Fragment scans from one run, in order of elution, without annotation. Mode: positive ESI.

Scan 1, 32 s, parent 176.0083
picco 95.009 int. 100
picco 104.015 int. 60
picco 116.005 int. 31
picco 86.002 int. 31
picco 125.010 int. 14
picco 146.005 int. 7
picco 109.986 int. 7
picco 86.993 int. 7
picco 87.997 int. 7
picco 106.963 int. 5
picco 95.057 int. 4
picco 118.992 int. 4
picco 129.009 int. 4
picco 134.975 int. 4

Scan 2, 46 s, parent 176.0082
picco 95.008 int. 100
picco 104.014 int. 51
picco 116.005 int. 25
picco 86.002 int. 16
picco 86.995 int. 10
picco 76.997 int. 9
picco 95.997 int. 8
picco 107.000 int. 4
picco 146.007 int. 4
picco 125.012 int. 4
picco 85.938 int. 3
picco 87.997 int. 3
picco 105.014 int. 3
picco 97.994 int. 2

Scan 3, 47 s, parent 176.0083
picco 95.008 int. 100
picco 104.014 int. 68
picco 86.002 int. 40
picco 116.004 int. 22
picco 125.010 int. 15
picco 85.986 int. 8
picco 96.000 int. 5
picco 95.106 int. 5
picco 116.994 int. 4
picco 105.013 int. 4
picco 107.002 int. 3
picco 100.019 int. 3
picco 97.000 int. 3
picco 76.998 int. 3

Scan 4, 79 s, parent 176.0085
picco 95.008 int. 100
picco 104.015 int. 49
picco 86.004 int. 39
picco 116.007 int. 25
picco 86.994 int. 17
picco 125.012 int. 12
picco 95.999 int. 10
picco 108.010 int. 7
picco 120.030 int. 5
picco 102.955 int. 4
picco 152.992 int. 4
picco 109.986 int. 4
picco 97.003 int. 4
picco 101.983 int. 4

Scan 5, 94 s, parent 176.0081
picco 95.010 int. 100
picco 104.015 int. 56
picco 86.003 int. 36
picco 116.006 int. 25
picco 125.010 int. 13
picco 86.991 int. 13
picco 146.010 int. 10
picco 118.001 int. 10
picco 95.998 int. 9
picco 118.993 int. 6
picco 116.085 int. 4
picco 88.002 int. 4
picco 139.010 int. 4
picco 107.003 int. 4

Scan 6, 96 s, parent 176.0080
picco 95.009 int. 100
picco 104.013 int. 23
picco 116.004 int. 17
picco 86.003 int. 14
picco 95.998 int. 10
picco 125.009 int. 7
picco 77.001 int. 5
picco 77.989 int. 4
picco 106.999 int. 3
picco 109.990 int. 2
picco 103.988 int. 2
picco 146.008 int. 2

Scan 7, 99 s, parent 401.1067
picco 239.054 int. 100
picco 206.018 int. 41
picco 224.027 int. 19
picco 240.055 int. 15
picco 178.017 int. 8
picco 179.032 int. 6
picco 207.021 int. 5
picco 150.027 int. 4
picco 151.040 int. 3

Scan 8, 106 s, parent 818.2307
picco 239.054 int. 100
picco 401.107 int. 37
picco 240.057 int. 13
picco 224.031 int. 6
picco 402.110 int. 5
picco 206.019 int. 3

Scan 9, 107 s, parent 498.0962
picco 348.062 int. 100
picco 239.055 int. 43
picco 331.033 int. 40
picco 316.010 int. 31
picco 339.050 int. 17
picco 238.045 int. 17
picco 285.041 int. 16
picco 206.020 int. 12
picco 333.050 int. 12
picco 332.045 int. 11
picco 240.060 int. 10
picco 306.042 int. 8
picco 229.038 int. 7
picco 224.027 int. 7

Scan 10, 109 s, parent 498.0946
picco 239.053 int. 100
picco 348.060 int. 91
picco 331.030 int. 44
picco 316.013 int. 39
picco 285.041 int. 28
picco 339.054 int. 28
picco 97.027 int. 19
picco 295.009 int. 17
picco 238.043 int. 16
picco 206.019 int. 16
picco 332.040 int. 15
picco 286.001 int. 15
picco 317.017 int. 15
picco 237.047 int. 14

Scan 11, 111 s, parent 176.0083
picco 95.009 int. 100
picco 104.014 int. 58
picco 86.006 int. 25
picco 86.994 int. 19
picco 125.010 int. 17
picco 116.006 int. 14
picco 95.999 int. 12
picco 146.007 int. 11
picco 102.953 int. 7
picco 137.002 int. 6
picco 87.994 int. 5
picco 85.979 int. 5
picco 98.891 int. 3
picco 77.001 int. 2

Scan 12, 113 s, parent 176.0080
picco 95.009 int. 100
picco 104.013 int. 61
picco 86.003 int. 41
picco 116.005 int. 30
picco 125.011 int. 10
picco 146.009 int. 9
picco 96.003 int. 7
picco 76.997 int. 6
picco 86.999 int. 4
picco 107.001 int. 4
picco 69.986 int. 4
picco 95.102 int. 3
picco 108.010 int. 3
picco 116.994 int. 3

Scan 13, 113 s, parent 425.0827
picco 331.081 int. 100
picco 316.052 int. 47
picco 347.068 int. 16
picco 219.016 int. 14
picco 158.999 int. 12
picco 332.088 int. 12
picco 142.998 int. 10
picco 203.020 int. 10
picco 185.011 int. 9
picco 116.986 int. 9
picco 245.031 int. 8
picco 301.028 int. 7
picco 146.988 int. 7
picco 201.007 int. 7

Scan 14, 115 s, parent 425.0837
picco 331.079 int. 100
picco 316.053 int. 18
picco 332.084 int. 12
picco 203.022 int. 11
picco 363.060 int. 10
picco 273.037 int. 10
picco 237.029 int. 9
picco 301.028 int. 9
picco 98.975 int. 8
picco 177.006 int. 7
picco 185.007 int. 6
picco 161.017 int. 6
picco 153.006 int. 5
picco 158.988 int. 5

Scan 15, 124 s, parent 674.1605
picco 331.081 int. 100
picco 332.084 int. 30
picco 316.060 int. 24
picco 423.068 int. 19
picco 177.004 int. 15
picco 158.995 int. 13
picco 219.021 int. 12
picco 245.034 int. 9
picco 512.114 int. 8
picco 185.013 int. 8
picco 237.027 int. 8
picco 405.046 int. 8
picco 98.977 int. 7
picco 347.075 int. 7

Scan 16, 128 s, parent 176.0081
picco 95.009 int. 100
picco 116.005 int. 28
picco 86.003 int. 22
picco 96.001 int. 16
picco 146.008 int. 11
picco 104.013 int. 10
picco 76.999 int. 8
picco 105.012 int. 7
picco 77.993 int. 7
picco 107.006 int. 5
picco 103.994 int. 4
picco 86.897 int. 4
picco 78.047 int. 4
picco 102.951 int. 4

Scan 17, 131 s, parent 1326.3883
picco 331.082 int. 100
picco 493.135 int. 24
picco 332.085 int. 18
picco 655.189 int. 12
picco 494.136 int. 4
picco 656.196 int. 3

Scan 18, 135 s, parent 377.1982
picco 79.020 int. 100
picco 91.053 int. 19
picco 143.084 int. 18
picco 199.145 int. 16
picco 133.099 int. 14
picco 159.115 int. 13
picco 105.069 int. 13
picco 119.084 int. 12
picco 131.084 int. 11
picco 93.072 int. 11
picco 95.086 int. 11
picco 263.164 int. 10
picco 169.099 int. 10
picco 245.153 int. 10

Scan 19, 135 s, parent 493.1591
picco 433.154 int. 100
picco 373.154 int. 68
picco 225.081 int. 63
picco 331.078 int. 61
picco 319.120 int. 60
picco 415.140 int. 55
picco 316.054 int. 47
picco 355.134 int. 43
picco 337.131 int. 40
picco 179.023 int. 40
picco 215.028 int. 30
picco 127.073 int. 23
picco 416.147 int. 22
picco 243.090 int. 21

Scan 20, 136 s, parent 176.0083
picco 95.008 int. 100
picco 104.014 int. 62
picco 86.002 int. 25
picco 86.993 int. 19
picco 96.000 int. 15
picco 116.006 int. 14
picco 125.010 int. 7
picco 137.006 int. 5
picco 146.006 int. 4
picco 87.998 int. 4
picco 107.002 int. 3
picco 97.005 int. 2
picco 95.111 int. 2
picco 77.000 int. 2

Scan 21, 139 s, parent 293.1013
picco 191.069 int. 100
picco 275.090 int. 52
picco 293.100 int. 52
picco 243.066 int. 19
picco 216.076 int. 18
picco 151.042 int. 15
picco 215.066 int. 12
picco 224.026 int. 10
picco 153.038 int. 10
picco 71.011 int. 9
picco 160.115 int. 9
picco 188.078 int. 9
picco 128.079 int. 9
picco 174.064 int. 8

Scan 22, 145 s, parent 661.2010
picco 523.183 int. 100
picco 237.026 int. 21
picco 505.172 int. 21
picco 524.187 int. 20
picco 219.017 int. 11
picco 345.141 int. 10
picco 110.975 int. 9
picco 583.179 int. 9
picco 506.180 int. 8
picco 189.006 int. 7
picco 128.986 int. 6
picco 98.975 int. 6
picco 397.148 int. 6
picco 361.135 int. 6

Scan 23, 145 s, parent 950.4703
picco 287.163 int. 100
picco 484.253 int. 39
picco 288.165 int. 16
picco 231.102 int. 9
picco 485.258 int. 8
picco 241.157 int. 5
picco 249.109 int. 3
picco 180.086 int. 3
picco 217.083 int. 3
picco 185.095 int. 3
picco 213.089 int. 2
picco 173.096 int. 2
picco 85.029 int. 2
picco 219.102 int. 2

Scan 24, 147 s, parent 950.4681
picco 287.164 int. 100
picco 484.255 int. 38
picco 288.166 int. 16
picco 231.100 int. 7
picco 485.258 int. 6
picco 249.112 int. 5
picco 241.158 int. 4
picco 217.085 int. 3
picco 219.100 int. 3
picco 180.086 int. 3
picco 229.119 int. 3
picco 185.096 int. 2
picco 213.090 int. 2
picco 203.107 int. 2

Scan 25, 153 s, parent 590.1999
picco 400.129 int. 100
picco 165.054 int. 80
picco 153.055 int. 70
picco 435.099 int. 58
picco 409.118 int. 44
picco 289.060 int. 37
picco 395.100 int. 30
picco 241.039 int. 29
picco 271.044 int. 26
picco 135.044 int. 25
picco 349.131 int. 24
picco 139.077 int. 23
picco 449.112 int. 23
picco 253.039 int. 22

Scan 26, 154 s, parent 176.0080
picco 95.009 int. 100
picco 104.014 int. 64
picco 116.003 int. 20
picco 86.004 int. 15
picco 96.006 int. 12
picco 146.008 int. 8
picco 78.017 int. 7
picco 107.005 int. 7
picco 94.989 int. 5
picco 85.948 int. 4
picco 125.010 int. 4
picco 96.975 int. 4
picco 108.998 int. 3
picco 116.992 int. 3

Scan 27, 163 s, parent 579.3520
picco 245.156 int. 100
picco 199.149 int. 48
picco 163.148 int. 30
picco 131.084 int. 24
picco 263.164 int. 22
picco 217.161 int. 20
picco 117.069 int. 19
picco 81.071 int. 18
picco 133.067 int. 16
picco 227.143 int. 15
picco 93.071 int. 14
picco 105.070 int. 14
picco 200.151 int. 13
picco 281.175 int. 12

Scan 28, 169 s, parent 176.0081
picco 95.009 int. 100
picco 104.013 int. 60
picco 86.002 int. 27
picco 116.006 int. 27
picco 125.008 int. 14
picco 95.999 int. 14
picco 86.993 int. 6
picco 109.987 int. 4
picco 76.997 int. 4
picco 95.128 int. 4
picco 105.021 int. 3
picco 113.020 int. 3
picco 122.993 int. 2
picco 103.934 int. 2

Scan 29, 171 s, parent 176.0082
picco 95.008 int. 100
picco 104.015 int. 55
picco 86.005 int. 23
picco 86.993 int. 21
picco 96.004 int. 8
picco 125.010 int. 8
picco 146.007 int. 8
picco 77.989 int. 7
picco 76.999 int. 5
picco 116.006 int. 5
picco 102.949 int. 4
picco 106.999 int. 4
picco 97.003 int. 4
picco 118.994 int. 4

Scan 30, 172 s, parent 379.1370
picco 165.055 int. 100
picco 99.043 int. 34
picco 347.111 int. 22
picco 183.062 int. 10
picco 123.046 int. 9
picco 175.079 int. 9
picco 348.123 int. 7
picco 83.012 int. 6
picco 287.092 int. 6
picco 107.052 int. 6
picco 155.070 int. 6
picco 271.102 int. 5
picco 153.062 int. 5
picco 227.070 int. 5

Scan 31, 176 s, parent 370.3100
picco 370.311 int. 100
picco 217.158 int. 22
picco 250.954 int. 22
picco 145.099 int. 21
picco 135.075 int. 20
picco 173.130 int. 20
picco 107.085 int. 14
picco 189.167 int. 13
picco 161.103 int. 13
picco 146.069 int. 12
picco 203.180 int. 12
picco 70.066 int. 12
picco 91.039 int. 11
picco 183.116 int. 11

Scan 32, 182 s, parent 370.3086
picco 370.311 int. 100
picco 135.079 int. 44
picco 95.085 int. 14
picco 159.116 int. 14
picco 339.266 int. 14
picco 84.079 int. 10
picco 185.133 int. 9
picco 173.131 int. 9
picco 133.099 int. 9
picco 79.054 int. 8
picco 175.145 int. 8
picco 161.096 int. 7
picco 119.081 int. 7
picco 201.164 int. 7

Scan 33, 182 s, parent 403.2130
picco 289.179 int. 100
picco 261.182 int. 57
picco 187.147 int. 54
picco 133.102 int. 27
picco 307.188 int. 24
picco 229.154 int. 21
picco 145.098 int. 15
picco 201.158 int. 13
picco 262.187 int. 13
picco 159.118 int. 12
picco 119.084 int. 11
picco 290.179 int. 10
picco 211.147 int. 10
picco 131.081 int. 9

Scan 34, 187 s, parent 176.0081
picco 95.009 int. 100
picco 104.013 int. 64
picco 116.005 int. 39
picco 86.004 int. 18
picco 95.999 int. 15
picco 125.010 int. 12
picco 146.006 int. 10
picco 76.993 int. 6
picco 86.991 int. 4
picco 97.002 int. 3
picco 94.950 int. 3
picco 150.002 int. 3
picco 105.014 int. 3
picco 118.947 int. 2

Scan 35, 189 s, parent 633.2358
picco 175.110 int. 100
picco 481.149 int. 26
picco 121.062 int. 26
picco 537.210 int. 22
picco 421.125 int. 12
picco 79.021 int. 11
picco 429.169 int. 10
picco 173.094 int. 10
picco 189.087 int. 10
picco 273.073 int. 9
picco 393.132 int. 8
picco 375.115 int. 8
picco 345.103 int. 7
picco 333.117 int. 7

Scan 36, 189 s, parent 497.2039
picco 497.206 int. 100
picco 467.151 int. 28
picco 437.184 int. 28
picco 437.118 int. 28
picco 439.160 int. 28
picco 424.144 int. 26
picco 149.057 int. 23
picco 396.149 int. 21
picco 482.185 int. 20
picco 409.190 int. 18
picco 379.138 int. 16
picco 453.144 int. 16
picco 363.116 int. 15
picco 407.132 int. 14

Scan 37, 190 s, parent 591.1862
picco 477.155 int. 100
picco 417.132 int. 48
picco 79.020 int. 48
picco 495.163 int. 47
picco 478.159 int. 39
picco 379.081 int. 29
picco 351.087 int. 28
picco 369.108 int. 26
picco 131.047 int. 25
picco 435.142 int. 23
picco 439.096 int. 21
picco 149.058 int. 16
picco 147.041 int. 15
picco 121.066 int. 13

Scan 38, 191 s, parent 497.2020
picco 497.206 int. 100
picco 467.163 int. 21
picco 437.111 int. 21
picco 482.189 int. 18
picco 396.153 int. 15
picco 407.148 int. 14
picco 452.137 int. 13
picco 424.146 int. 13
picco 468.158 int. 12
picco 409.118 int. 9
picco 149.062 int. 7
picco 351.114 int. 7
picco 322.103 int. 7
picco 408.146 int. 7

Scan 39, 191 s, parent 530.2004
picco 477.155 int. 100
picco 351.083 int. 78
picco 417.131 int. 66
picco 379.088 int. 39
picco 131.050 int. 38
picco 147.045 int. 34
picco 369.107 int. 33
picco 435.144 int. 31
picco 380.083 int. 31
picco 495.158 int. 28
picco 319.057 int. 25
picco 333.080 int. 23
picco 274.081 int. 20
picco 353.077 int. 19

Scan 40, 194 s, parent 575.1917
picco 175.110 int. 100
picco 79.020 int. 35
picco 423.105 int. 16
picco 304.069 int. 11
picco 365.108 int. 11
picco 497.195 int. 11
picco 317.075 int. 9
picco 305.080 int. 9
picco 277.085 int. 9
picco 363.089 int. 8
picco 176.114 int. 7
picco 479.164 int. 7
picco 345.073 int. 7
picco 371.124 int. 7

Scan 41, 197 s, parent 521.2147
picco 173.096 int. 100
picco 155.085 int. 51
picco 158.071 int. 32
picco 461.190 int. 23
picco 317.102 int. 20
picco 405.131 int. 19
picco 145.099 int. 19
picco 393.131 int. 13
picco 315.092 int. 13
picco 345.112 int. 12
picco 175.112 int. 11
picco 521.219 int. 11
picco 174.098 int. 10
picco 406.137 int. 9

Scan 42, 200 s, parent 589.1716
picco 79.020 int. 100
picco 175.111 int. 56
picco 411.107 int. 41
picco 147.043 int. 22
picco 351.090 int. 21
picco 511.147 int. 21
picco 433.134 int. 20
picco 437.082 int. 18
picco 417.133 int. 18
picco 383.112 int. 17
picco 434.140 int. 17
picco 305.080 int. 17
picco 302.059 int. 15
picco 317.050 int. 14

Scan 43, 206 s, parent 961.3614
picco 521.217 int. 100
picco 173.095 int. 96
picco 405.133 int. 26
picco 522.220 int. 25
picco 393.142 int. 24
picco 317.102 int. 20
picco 155.086 int. 20
picco 461.197 int. 16
picco 497.216 int. 15
picco 498.211 int. 13
picco 145.100 int. 11
picco 423.146 int. 11
picco 158.072 int. 10
picco 175.111 int. 10

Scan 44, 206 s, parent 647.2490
picco 175.112 int. 100
picco 465.158 int. 42
picco 537.211 int. 24
picco 403.110 int. 18
picco 173.095 int. 18
picco 481.147 int. 16
picco 176.114 int. 16
picco 301.065 int. 15
picco 161.098 int. 15
picco 463.136 int. 13
picco 437.174 int. 12
picco 174.103 int. 12
picco 433.126 int. 10
picco 119.043 int. 10

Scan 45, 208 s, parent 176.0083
picco 95.009 int. 100
picco 104.013 int. 46
picco 86.003 int. 19
picco 76.999 int. 12
picco 116.005 int. 10
picco 146.006 int. 10
picco 125.010 int. 8
picco 94.982 int. 8
picco 107.989 int. 7
picco 105.013 int. 6
picco 120.001 int. 5
picco 147.006 int. 5
picco 78.098 int. 4
picco 95.076 int. 4

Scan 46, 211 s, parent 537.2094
picco 161.094 int. 100
picco 173.098 int. 97
picco 189.089 int. 89
picco 175.114 int. 49
picco 317.103 int. 43
picco 315.115 int. 38
picco 375.166 int. 35
picco 172.087 int. 35
picco 162.101 int. 32
picco 343.090 int. 32
picco 261.039 int. 29
picco 287.067 int. 28
picco 519.209 int. 28
picco 259.093 int. 28

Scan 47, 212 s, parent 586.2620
picco 479.171 int. 100
picco 303.065 int. 67
picco 161.095 int. 66
picco 189.091 int. 63
picco 497.181 int. 50
picco 405.134 int. 48
picco 465.152 int. 45
picco 537.210 int. 36
picco 131.048 int. 36
picco 317.108 int. 33
picco 171.080 int. 30
picco 536.199 int. 27
picco 419.148 int. 24
picco 173.095 int. 22

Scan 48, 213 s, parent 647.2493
picco 189.089 int. 100
picco 173.095 int. 48
picco 535.191 int. 30
picco 536.192 int. 28
picco 537.212 int. 26
picco 343.099 int. 20
picco 161.096 int. 19
picco 175.107 int. 16
picco 373.116 int. 16
picco 538.224 int. 16
picco 315.126 int. 16
picco 477.188 int. 16
picco 509.215 int. 14
picco 428.143 int. 13

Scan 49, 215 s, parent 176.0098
picco 95.008 int. 100
picco 86.004 int. 40
picco 104.013 int. 34
picco 116.009 int. 13
picco 125.009 int. 9
picco 95.132 int. 6
picco 74.976 int. 5
picco 87.999 int. 4
picco 95.994 int. 4
picco 103.927 int. 4
picco 109.985 int. 3
picco 116.129 int. 3
picco 103.944 int. 3
picco 97.996 int. 3

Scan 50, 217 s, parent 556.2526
picco 173.095 int. 100
picco 191.106 int. 82
picco 539.226 int. 55
picco 155.085 int. 40
picco 317.137 int. 20
picco 479.199 int. 19
picco 407.144 int. 18
picco 521.216 int. 17
picco 174.099 int. 15
picco 363.126 int. 14
picco 483.166 int. 14
picco 145.101 int. 14
picco 192.111 int. 12
picco 495.239 int. 12

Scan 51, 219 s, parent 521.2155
picco 173.095 int. 100
picco 155.085 int. 48
picco 158.072 int. 34
picco 317.104 int. 21
picco 461.196 int. 19
picco 405.130 int. 16
picco 393.129 int. 13
picco 345.111 int. 12
picco 521.217 int. 11
picco 145.102 int. 11
picco 315.096 int. 10
picco 465.154 int. 10
picco 249.038 int. 9
picco 174.099 int. 9

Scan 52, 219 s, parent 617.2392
picco 173.093 int. 100
picco 191.105 int. 64
picco 521.222 int. 46
picco 407.154 int. 44
picco 155.086 int. 43
picco 539.221 int. 41
picco 174.098 int. 36
picco 192.107 int. 29
picco 175.112 int. 29
picco 445.200 int. 27
picco 158.074 int. 25
picco 145.066 int. 24
picco 479.195 int. 24
picco 379.152 int. 23

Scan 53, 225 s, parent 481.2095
picco 481.211 int. 100
picco 466.185 int. 51
picco 451.164 int. 43
picco 449.189 int. 40
picco 403.138 int. 24
picco 434.163 int. 23
picco 380.153 int. 20
picco 408.138 int. 17
picco 436.138 int. 16
picco 423.169 int. 16
picco 390.135 int. 15
picco 421.122 int. 13
picco 437.146 int. 12
picco 403.169 int. 11

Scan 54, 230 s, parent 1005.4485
picco 483.228 int. 100
picco 427.165 int. 30
picco 484.232 int. 24
picco 395.137 int. 18
picco 397.117 int. 16
picco 367.145 int. 13
picco 453.180 int. 10
picco 414.156 int. 8
picco 396.144 int. 8
picco 428.168 int. 7
picco 399.135 int. 7
picco 415.163 int. 7
picco 468.204 int. 7
picco 385.116 int. 6

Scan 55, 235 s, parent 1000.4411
picco 175.111 int. 100
picco 523.229 int. 55
picco 467.172 int. 44
picco 257.055 int. 26
picco 407.152 int. 21
picco 447.217 int. 16
picco 105.071 int. 15
picco 173.095 int. 15
picco 176.116 int. 14
picco 379.158 int. 14
picco 133.065 int. 13
picco 169.040 int. 12
picco 347.117 int. 11
picco 491.193 int. 11

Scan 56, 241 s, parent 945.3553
picco 381.107 int. 100
picco 383.105 int. 81
picco 483.175 int. 52
picco 382.111 int. 50
picco 259.055 int. 36
picco 257.056 int. 33
picco 133.065 int. 30
picco 484.178 int. 28
picco 485.170 int. 25
picco 105.069 int. 24
picco 169.040 int. 21
picco 197.035 int. 15
picco 161.057 int. 14
picco 384.108 int. 11

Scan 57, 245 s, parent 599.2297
picco 173.095 int. 100
picco 155.082 int. 29
picco 521.222 int. 24
picco 445.199 int. 15
picco 174.099 int. 13
picco 345.107 int. 12
picco 175.109 int. 10
picco 79.021 int. 8
picco 393.135 int. 8
picco 158.067 int. 7
picco 522.207 int. 7
picco 235.080 int. 4
picco 413.175 int. 4
picco 461.193 int. 4

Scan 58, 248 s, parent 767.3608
picco 405.133 int. 100
picco 423.144 int. 67
picco 377.137 int. 59
picco 361.142 int. 38
picco 406.135 int. 21
picco 424.148 int. 15
picco 378.140 int. 13
picco 189.054 int. 12
picco 362.145 int. 10
picco 331.098 int. 9
picco 333.147 int. 9
picco 303.098 int. 8
picco 135.043 int. 8
picco 318.125 int. 8

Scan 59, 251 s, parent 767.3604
picco 405.132 int. 100
picco 377.140 int. 69
picco 423.145 int. 56
picco 361.141 int. 52
picco 378.137 int. 20
picco 331.097 int. 19
picco 135.043 int. 17
picco 333.152 int. 16
picco 424.164 int. 14
picco 406.137 int. 13
picco 407.138 int. 11
picco 217.081 int. 11
picco 379.141 int. 11
picco 344.099 int. 10

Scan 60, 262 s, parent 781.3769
picco 405.133 int. 100
picco 377.138 int. 43
picco 361.142 int. 27
picco 437.160 int. 20
picco 406.137 int. 20
picco 423.144 int. 15
picco 378.145 int. 9
picco 318.122 int. 8
picco 303.097 int. 7
picco 331.093 int. 6
picco 346.117 int. 6
picco 319.102 int. 6
picco 301.121 int. 5
picco 189.056 int. 5

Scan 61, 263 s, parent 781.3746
picco 405.132 int. 100
picco 377.136 int. 51
picco 406.136 int. 20
picco 423.143 int. 19
picco 361.141 int. 17
picco 437.160 int. 16
picco 378.142 int. 10
picco 346.119 int. 9
picco 189.051 int. 8
picco 135.044 int. 7
picco 187.038 int. 6
picco 349.151 int. 5
picco 217.080 int. 5
picco 291.190 int. 5

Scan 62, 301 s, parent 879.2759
picco 471.106 int. 100
picco 172.115 int. 44
picco 473.102 int. 33
picco 116.052 int. 22
picco 472.107 int. 19
picco 286.034 int. 7
picco 173.118 int. 5
picco 128.145 int. 4
picco 471.039 int. 4

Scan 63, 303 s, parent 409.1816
picco 172.115 int. 100
picco 204.087 int. 60
picco 116.054 int. 45
picco 128.144 int. 7
picco 206.092 int. 7
picco 270.316 int. 5
picco 174.105 int. 5
picco 71.974 int. 5
picco 118.069 int. 4
picco 176.980 int. 4
picco 71.084 int. 3
picco 130.064 int. 3
picco 148.013 int. 3
picco 124.112 int. 3

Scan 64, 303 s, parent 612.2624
picco 172.112 int. 100
picco 116.053 int. 56
picco 204.088 int. 14
picco 236.054 int. 10
picco 173.121 int. 10
picco 114.039 int. 10
picco 355.975 int. 9
picco 356.073 int. 8
picco 394.203 int. 7
picco 205.086 int. 7
picco 174.111 int. 7
picco 130.066 int. 6
picco 550.237 int. 5
picco 198.955 int. 5

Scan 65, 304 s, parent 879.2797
picco 471.105 int. 100
picco 172.115 int. 50
picco 116.052 int. 26
picco 473.102 int. 25
picco 472.105 int. 18
picco 286.034 int. 4
picco 474.104 int. 3
picco 173.118 int. 2
picco 128.143 int. 2

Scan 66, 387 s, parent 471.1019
picco 471.101 int. 100
picco 172.114 int. 58
picco 116.055 int. 25
picco 128.144 int. 7
picco 307.106 int. 6
picco 204.082 int. 6
picco 117.102 int. 5
picco 173.112 int. 5
picco 339.167 int. 3
picco 210.147 int. 3
picco 157.982 int. 3
picco 286.023 int. 3
picco 156.989 int. 3
picco 180.037 int. 2

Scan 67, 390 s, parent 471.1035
picco 471.098 int. 100
picco 172.115 int. 63
picco 116.053 int. 58
picco 128.140 int. 11
picco 395.165 int. 10
picco 443.274 int. 6
picco 76.952 int. 6
picco 129.155 int. 6
picco 173.128 int. 5
picco 90.973 int. 5
picco 296.011 int. 4
picco 117.055 int. 4
picco 173.112 int. 4
picco 286.037 int. 3

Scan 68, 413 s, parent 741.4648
picco 663.447 int. 100
picco 495.259 int. 85
picco 607.378 int. 60
picco 551.323 int. 52
picco 439.194 int. 45
picco 383.137 int. 43
picco 664.447 int. 42
picco 327.071 int. 29
picco 496.263 int. 24
picco 608.386 int. 18
picco 497.257 int. 11
picco 552.324 int. 11
picco 665.456 int. 8
picco 307.102 int. 7

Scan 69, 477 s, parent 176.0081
picco 95.008 int. 100
picco 104.013 int. 75
picco 116.005 int. 36
picco 86.003 int. 27
picco 125.010 int. 25
picco 95.998 int. 17
picco 146.006 int. 15
picco 86.993 int. 14
picco 106.997 int. 7
picco 105.013 int. 7
picco 76.997 int. 4
picco 97.001 int. 4
picco 97.992 int. 4
picco 118.947 int. 3

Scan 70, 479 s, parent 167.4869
picco 101.997 int. 100
picco 109.005 int. 89
picco 100.000 int. 77
picco 108.015 int. 41
picco 155.953 int. 25
picco 138.016 int. 24
picco 138.989 int. 15
picco 100.129 int. 15
picco 134.917 int. 14
picco 102.994 int. 13
picco 100.998 int. 13
picco 90.997 int. 12
picco 78.014 int. 12
picco 120.979 int. 12

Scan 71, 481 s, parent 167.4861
picco 100.002 int. 100
picco 111.000 int. 38
picco 101.997 int. 36
picco 91.983 int. 26
picco 70.000 int. 23
picco 155.021 int. 22
picco 120.978 int. 22
picco 155.948 int. 15
picco 102.972 int. 13
picco 152.951 int. 13
picco 88.002 int. 13
picco 136.916 int. 13
picco 152.000 int. 12
picco 129.013 int. 12

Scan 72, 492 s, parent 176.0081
picco 95.008 int. 100
picco 104.014 int. 46
picco 116.005 int. 26
picco 96.000 int. 18
picco 86.002 int. 10
picco 125.011 int. 9
picco 86.996 int. 6
picco 146.008 int. 5
picco 105.012 int. 4
picco 100.989 int. 4
picco 109.129 int. 4
picco 89.005 int. 3
picco 107.007 int. 2
picco 118.993 int. 2

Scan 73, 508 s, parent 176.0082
picco 95.008 int. 100
picco 104.013 int. 41
picco 86.003 int. 30
picco 116.006 int. 20
picco 95.998 int. 11
picco 125.010 int. 10
picco 146.007 int. 7
picco 94.983 int. 7
picco 77.987 int. 6
picco 87.117 int. 5
picco 86.997 int. 5
picco 105.013 int. 5
picco 96.988 int. 5
picco 120.966 int. 4

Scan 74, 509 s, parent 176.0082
picco 95.009 int. 100
picco 104.014 int. 57
picco 116.007 int. 19
picco 95.999 int. 17
picco 86.993 int. 12
picco 146.009 int. 12
picco 86.003 int. 10
picco 76.998 int. 8
picco 125.008 int. 7
picco 147.006 int. 6
picco 89.969 int. 5
picco 109.990 int. 5
picco 74.975 int. 4
picco 96.077 int. 3

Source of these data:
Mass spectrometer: Maxis II HD Bruker q-TOF
Run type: standard
Material: (E)-4-hydroxy-4-[4-hydroxy-2-[(E)-6-hydroxyhept-1-enyl]cyclopentyl]but-2-enoic acid
Study: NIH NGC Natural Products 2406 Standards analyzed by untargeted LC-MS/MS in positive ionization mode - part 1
